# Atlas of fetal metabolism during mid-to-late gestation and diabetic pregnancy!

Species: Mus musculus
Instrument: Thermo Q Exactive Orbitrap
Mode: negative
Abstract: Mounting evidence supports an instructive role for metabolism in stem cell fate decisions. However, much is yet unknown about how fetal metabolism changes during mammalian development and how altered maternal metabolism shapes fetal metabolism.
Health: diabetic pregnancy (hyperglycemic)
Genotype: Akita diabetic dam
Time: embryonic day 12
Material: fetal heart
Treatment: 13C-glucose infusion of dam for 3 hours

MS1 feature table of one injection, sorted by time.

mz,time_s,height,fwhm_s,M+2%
178.974,1048,3.6e4,191,-
316.044,1048,2.3e4,296,-
258.947,1048,1.9e4,181,-
123.945,1048,1.9e4,208,-
276.901,1048,1.4e4,232,-
294.923,1048,1.0e4,143,-
184.994,1048,8.6e3,299,-
186.964,1048,7.7e3,41,-
294.911,1052,2.6e4,184,-
411.957,1052,1.4e4,228,-
224.947,1052,1.1e4,283,-
262.144,1052,7.7e3,143,-
180.957,1055,9.9e4,293,-
160.963,1055,3.1e4,277,-
208.953,1055,1.5e4,167,-
316.892,1055,1.2e4,112,-
366.875,1055,1.2e4,61,-
235.904,1055,1.0e4,13,-
412.847,1055,1.0e4,37,-
260.936,1055,9.7e3,61,-
244.946,1055,8.9e3,71,-
346.844,1055,8.3e3,47,-
149.059,1055,7.1e3,58,-
99.019,1055,7.0e3,132,-
107.933,1055,6.9e3,21,-
189.957,1059,2.1e4,293,-
302.905,1059,8.8e3,40,-
313.014,1059,8.0e3,20,-
100.003,1059,7.6e3,122,-
222.914,1062,1.4e5,293,-
183.031,1062,1.6e4,14,-
234.956,1062,1.4e4,92,-
238.891,1062,1.3e4,27,-
330.912,1062,8.7e3,204,-
156.951,1062,7.8e3,30,-
290.029,1065,6.9e4,300,-
272.018,1065,4.3e4,307,-
300.904,1065,2.1e4,150,-
260.923,1065,1.9e4,136,-
182.983,1065,1.4e4,30,-
